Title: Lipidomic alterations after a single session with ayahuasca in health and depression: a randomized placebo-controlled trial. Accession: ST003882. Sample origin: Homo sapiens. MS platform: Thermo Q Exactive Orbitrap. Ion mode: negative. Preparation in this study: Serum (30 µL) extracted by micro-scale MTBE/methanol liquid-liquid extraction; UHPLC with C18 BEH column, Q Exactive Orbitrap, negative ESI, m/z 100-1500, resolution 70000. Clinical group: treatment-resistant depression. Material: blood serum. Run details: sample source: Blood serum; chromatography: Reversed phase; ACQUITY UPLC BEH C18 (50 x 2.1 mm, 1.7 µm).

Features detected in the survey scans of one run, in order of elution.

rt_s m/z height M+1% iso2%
9 348.9024 1.3e6 16 18
9 252.9147 1.1e6 - -
9 426.8794 8.5e5 19 16
11 133.0142 9.7e5 - -
11 194.9057 1.6e7 - -
11 134.8946 4.6e6 - -
11 116.9285 3.9e6 - -
11 272.8832 3.5e6 - -
11 195.9057 2.4e6 8 5
11 136.8915 1.3e6 - -
11 196.9030 7.1e5 - -
11 135.8947 5.6e5 - -
13 123.9020 8.6e5 - -
13 124.9913 7.3e6 - -
13 192.9112 8.4e5 - -
13 273.8831 6.5e5 - -
14 350.8602 7.9e5 27 -
16 141.0168 3.8e6 - -
16 288.9153 5.6e5 - -
18 368.8823 5.0e5 - -
20 442.8664 2.4e6 26 49
20 520.8436 6.1e5 34 51
22 346.8785 2.3e6 21 45
22 424.8560 7.1e5 - -
23 141.0168 7.1e6 - -
23 328.9588 1.1e6 19 -
25 412.8738 1.1e6 - -
26 414.8707 5.6e5 - -
27 295.9201 6.3e5 - -
28 235.9534 3.5e6 - -
29 313.9308 8.3e6 - -
30 391.9081 3.3e6 24 15
30 315.9272 9.4e5 - -
30 469.8852 8.5e5 29 -
31 373.8974 8.0e5 - -
31 314.9294 1.5e6 - -
36 380.0324 8.8e5 21 13
36 355.9777 7.6e5 - -
37 468.2815 1.8e6 33 7
39 374.8945 6.8e5 - -
39 209.9689 5.1e5 - -
41 167.9317 3.1e6 - -
41 146.9659 1.5e7 - -
41 169.9287 9.3e5 - -
44 268.9014 1.8e6 - -
44 289.9084 1.1e6 - -
44 290.9057 6.9e5 - -
44 270.8984 6.4e5 - -
44 208.9345 4.6e7 - -
44 210.9315 1.9e7 - -
44 209.9341 4.5e6 7 36
44 353.0135 3.1e6 19 39
44 250.9815 2.9e6 - -
44 132.8678 2.0e6 - -
44 200.9863 2.0e6 - -
44 280.9740 1.8e6 - -
44 212.9282 1.1e6 - -
44 212.0022 1.0e6 - -
44 282.9709 7.1e5 - -
44 230.0126 5.6e5 - -
45 187.0070 3.2e7 7 4
45 134.8946 1.0e7 - -
45 139.0070 7.4e6 3 5
45 172.9912 4.7e6 6 3
45 136.8916 3.4e6 - -
45 124.9914 3.1e6 - -
45 441.2626 3.1e6 25 39
45 203.0019 2.8e6 7 -
45 126.9050 2.5e6 - -
45 188.9862 1.9e6 - -
45 346.0501 1.8e6 18 -
45 252.9786 1.2e6 - -
45 135.8947 1.1e6 - -
45 129.0193 6.3e5 - -
45 188.0352 6.0e5 - -
45 226.0179 5.7e5 - -
45 167.8367 5.2e5 - -
45 169.8338 5.2e5 - -
45 252.8839 5.1e5 - -
45 236.8562 5.1e5 - -
46 167.0208 1.3e7 4 -
46 330.0552 4.3e6 18 4
46 154.9187 1.5e6 - -
46 165.0192 1.1e6 - -
46 130.9572 9.4e5 - -
46 307.0823 8.1e5 - -
46 234.8592 7.0e5 - -
46 255.0874 6.7e5 - -
46 118.9695 5.5e5 - -
46 156.9157 5.5e5 - -
46 201.1132 5.2e5 - -
46 128.0353 9.5e5 - -
46 178.0509 9.0e5 - -
46 239.0921 5.5e5 - -
47 286.9119 1.5e7 - -
47 288.9089 7.6e6 - -
47 364.8889 3.9e6 19 43
47 287.9114 2.5e6 - -
47 116.9725 1.6e6 - -
47 178.9631 5.2e5 - -
48 313.9309 3.3e6 - -
48 391.9082 1.5e6 - -
48 346.8784 1.5e6 16 44
48 370.8685 1.4e6 26 14
48 328.9588 1.2e6 9 32
48 442.8665 1.1e6 - -
48 200.9451 9.1e5 - -
48 444.8631 6.2e5 - -
49 119.9470 2.4e6 - -
49 121.9441 9.0e5 - -
53 293.1759 2.3e6 19 -
53 387.0260 6.0e5 - -
55 174.0019 5.4e5 - -
55 141.0111 5.1e5 - -
55 171.0274 5.1e5 - -
57 269.0879 5.4e5 - -
57 215.0327 1.8e7 6 33
57 179.0560 4.2e6 7 -
57 242.0516 4.2e6 6 2
57 161.0454 8.1e5 - -
57 239.0771 6.8e5 - -
57 119.0350 5.9e5 - -
57 113.0244 5.7e5 - -
58 265.1478 7.5e5 14 -
62 231.0774 1.4e6 - -
62 435.2021 9.4e5 25 -
62 151.0399 6.9e5 - -
63 297.1343 5.1e5 14 -
64 180.0666 6.1e5 - -
66 314.9281 1.3e6 - -
66 203.0825 7.3e5 12 -
69 130.0873 1.7e6 6 -
69 164.0716 8.9e5 13 -
71 116.0717 5.8e5 - -
74 179.0713 9.2e5 - -
74 445.1866 5.5e5 27 -
75 145.0618 6.6e5 - -
82 339.1996 8.3e5 23 6
84 473.2177 1.1e6 29 8
85 156.9907 5.4e6 4 7
93 448.1740 4.2e6 24 4
93 445.1995 2.3e6 23 4
93 421.1551 2.3e6 18 26
95 233.1032 1.3e6 6 7
97 355.9776 5.3e5 - -
102 209.9689 5.9e5 - -
106 310.9019 1.8e6 - -
106 391.9081 6.5e5 - -
107 468.2814 1.0e6 30 -
108 292.8915 1.6e6 - -
110 292.9458 6.0e5 - -
114 127.0012 5.4e6 4 -
114 254.9610 2.9e6 - -
114 336.9639 9.5e5 14 7
114 633.0349 5.5e5 - -
114 320.9968 5.3e5 - -
115 141.0169 2.0e8 4 1
115 305.0229 1.9e7 8 2
115 223.0198 1.7e7 6 1
115 387.0259 1.1e7 13 2
115 469.0288 3.9e6 14 4
115 551.0319 1.5e6 15 -
115 291.0074 1.3e6 11 -
115 358.9458 1.1e6 14 11
115 373.0101 1.1e6 7 -
115 440.9489 9.7e5 15 -
115 276.9428 8.9e5 - -
115 418.9668 8.5e5 12 -
115 143.9912 7.9e5 - -
115 418.9126 7.6e5 20 -
115 209.0041 7.4e5 - -
115 345.0153 7.0e5 15 -
115 381.0089 6.7e5 13 -
115 200.9450 5.3e5 - -
115 127.9965 5.2e5 - -
115 336.9095 5.0e5 - -
116 116.9725 8.4e5 - -
116 402.9998 5.8e5 12 -
117 396.9305 8.3e5 22 12
117 414.8868 5.2e5 21 -
119 146.9659 2.8e7 0 -
124 277.2171 8.1e5 18 -
129 227.2016 3.1e6 14 -
132 374.8943 7.5e5 - -
132 327.2329 7.3e5 24 -
145 253.2172 2.3e6 18 -
156 303.2328 1.6e6 22 -
171 232.9245 7.0e6 - -
171 234.9214 7.1e5 - -
173 279.2329 1.0e7 18 2
176 292.9458 7.2e5 - -
178 310.9020 2.4e6 - -
179 292.8915 2.2e6 - -
183 370.8685 1.0e6 - -
184 233.9241 1.0e6 - -
189 301.1659 5.2e6 11 6
189 361.1871 4.8e6 20 6
189 209.9689 7.1e5 - -
191 355.9777 6.0e5 - -
206 352.9289 6.2e5 - -
207 220.9958 1.7e6 9 -
207 218.9991 5.1e5 - -
208 201.0255 2.7e7 10 14
208 236.9921 4.2e6 - -
208 359.0145 2.3e6 20 14
208 187.0098 1.0e6 - -
208 270.9260 6.3e5 - -
208 237.9924 6.3e5 - -
208 216.9919 5.1e5 - -
209 374.9920 3.1e6 12 -
209 283.0285 2.4e6 16 13
209 254.9486 2.2e6 - -
209 288.9089 1.1e6 - -
209 217.0389 7.1e5 - -
209 238.9894 6.9e5 - -
210 210.9316 9.1e5 - -
210 456.9952 9.2e5 - -
211 391.9081 1.2e6 - -
211 217.0140 5.1e5 - -
212 286.9119 2.5e6 - -
212 208.9346 2.3e6 - -
213 235.9535 1.4e6 - -
221 313.9308 3.0e6 - -
223 364.8889 7.4e5 - -
228 361.2595 1.6e6 21 -
234 255.2328 1.9e7 16 1
234 351.2206 7.3e5 21 -
234 337.2359 7.0e5 22 -
236 167.9316 5.1e6 - -
262 281.2485 1.4e7 20 2
262 377.2363 5.7e5 21 -
263 363.2517 5.5e5 - -
269 169.9287 1.5e6 - -
292 269.2486 8.6e5 18 -
311 375.1846 7.0e5 21 12
313 695.3120 1.8e6 37 11
313 365.2463 9.5e5 22 37
313 389.2909 1.1e7 23 3
322 389.3090 2.4e6 - -
324 112.9856 1.4e6 - -
325 489.2476 9.8e5 - -
326 380.0325 5.6e5 - -
327 353.0137 9.6e5 25 -
327 389.2910 2.2e8 24 3
327 365.2463 2.2e7 22 32
327 375.2753 5.2e6 22 -
327 317.0369 8.5e5 21 16
328 124.9914 2.2e6 - -
329 441.2629 1.3e7 27 38
329 470.2799 1.0e6 34 -
329 112.9856 1.5e6 - -
329 519.2788 1.1e6 - -
329 540.3211 6.3e5 - -
337 578.3462 7.8e5 34 9
347 283.2642 2.0e7 19 2
347 169.9287 1.4e6 - -
347 379.2521 7.5e5 22 -
347 365.2670 7.0e5 22 -
371 167.9316 4.5e6 - -
381 313.9309 1.8e6 - -
381 403.3064 5.1e5 28 -
383 554.3462 5.7e5 33 -
388 391.9081 6.4e5 - -
395 209.9690 5.9e5 - -
400 112.9856 9.2e5 - -
420 146.9659 2.3e7 - -
424 554.3461 4.2e6 31 6
426 393.2777 6.7e5 26 36
427 417.3221 7.1e6 24 4
434 167.9317 4.4e6 - -
437 580.3619 7.3e5 26 -
447 250.9815 5.2e5 - -
449 417.3221 1.4e8 26 4
449 393.2778 1.8e7 25 30
449 441.2628 1.6e7 25 37
449 403.3064 3.6e6 20 5
449 519.2788 1.4e6 33 -
449 489.2475 1.2e6 33 45
449 540.3211 7.3e5 39 14
449 618.2983 7.1e5 47 24
449 353.0137 6.9e5 - -
449 591.2799 6.5e5 40 40
450 420.2968 6.8e5 37 -
450 380.0324 6.1e5 27 14
459 209.9689 5.0e5 - -
483 547.2610 8.6e5 - -
487 546.2588 2.6e6 - -
492 844.6078 8.5e5 - -
494 470.2796 2.5e6 - -
496 491.2435 9.6e5 - -
496 112.9856 2.4e6 - -
496 489.2472 2.0e6 - -
497 468.2816 4.4e7 28 -
497 761.5812 1.7e6 61 -
497 842.5919 7.6e5 - -
498 519.2398 1.6e6 34 -
498 490.2508 6.4e5 - -
502 521.2369 6.9e5 - -
507 479.2241 6.7e5 38 58
508 443.2470 3.2e6 31 14
508 506.2428 5.2e5 39 -
509 503.2134 5.7e5 - -
509 466.3442 5.7e5 - -
511 661.5257 1.6e6 49 -
511 683.5941 1.4e6 - -
511 445.2571 6.2e5 - -
512 281.2486 1.7e6 14 -
512 279.2329 1.3e6 19 -
512 471.2812 7.7e5 - -
512 459.3279 6.0e5 - -
514 389.3092 1.1e7 - -
514 465.3352 1.3e6 - -
514 437.2764 6.8e5 - -
514 337.2359 5.6e5 - -
515 686.5684 6.7e5 48 -
519 684.5972 5.7e5 - -
520 445.3535 3.7e6 27 5
520 390.3124 3.0e6 - -
520 547.3129 7.3e5 - -
524 441.2630 3.0e7 29 36
524 452.2950 5.4e6 - -
524 591.2797 4.8e6 - -
524 593.2768 2.3e6 43 22
524 479.3223 1.2e6 - -
524 396.3477 1.1e6 31 -
524 469.3111 6.9e5 - -
524 495.3374 5.0e5 - -
525 519.2789 4.5e6 33 8
525 639.2635 7.2e5 44 56
525 465.5745 5.6e5 - -
525 670.2972 5.5e5 - -
527 885.5502 2.2e6 57 17
527 465.2729 2.1e6 - -
527 465.2797 1.5e6 - -
532 141.0169 5.1e7 - -
533 465.3073 3.2e8 34 6
533 451.2920 2.0e7 - -
533 405.2860 8.6e6 30 -
533 493.3385 6.3e6 30 -
533 543.2846 3.1e6 38 -
533 555.3028 2.9e6 - -
533 689.5579 2.4e6 47 18
533 592.2816 2.3e6 - -
533 669.2958 1.4e6 - -
533 483.2635 1.2e6 31 -
533 853.5892 9.7e5 71 40
533 603.2509 9.7e5 - -
533 543.2294 7.8e5 - -
533 466.2748 6.7e5 - -
533 509.3587 5.8e5 - -
533 585.3311 5.7e5 - -
533 547.2962 5.3e5 - -
533 615.2713 5.1e5 - -
534 365.2662 7.7e5 - -
537 539.3249 7.0e5 - -
537 453.2883 1.3e6 30 -
538 507.4778 6.0e5 36 -
539 407.2825 6.0e5 - -
542 466.3443 5.3e5 - -
542 564.3436 8.3e5 - -
548 557.3001 5.5e5 - -
548 602.3100 5.3e5 - -
550 509.3591 5.9e5 - -
550 620.2975 8.4e5 - -
551 615.3239 1.0e7 44 19
551 865.5796 1.4e6 32 -
551 556.3042 1.2e6 - -
551 601.3086 9.9e5 - -
560 864.5763 2.5e6 - -
563 496.3126 8.8e5 - -
564 619.3001 1.7e6 - -
583 167.9317 1.5e6 - -
586 146.9659 1.1e7 - -
597 618.2987 4.2e6 - -
600 583.3811 5.5e5 24 -
601 667.5996 3.3e6 44 -
601 670.5742 1.6e6 43 12
601 643.5549 9.5e5 44 -
602 840.5762 4.2e6 - -
602 842.5828 6.4e5 - -
603 582.3775 1.5e6 - -
604 841.5796 2.1e6 - -
606 549.5251 5.6e5 50 -
608 585.3297 5.8e5 42 -
609 507.3542 1.8e7 - -
609 510.3288 2.2e6 31 9
609 669.2959 1.5e6 37 18
609 317.0368 1.5e6 24 -
609 377.0581 6.6e5 - -
610 353.0136 7.3e5 - -
611 508.3567 6.5e6 20 8
611 483.3099 1.4e6 31 48
615 137.0275 5.2e5 - -
616 367.3581 7.7e5 - -
623 997.8292 1.0e6 61 -
623 453.2889 6.4e5 - -
623 288.9091 5.2e5 - -
624 801.2636 5.8e5 - -
625 202.9874 4.7e6 7 -
625 210.9317 8.4e5 - -
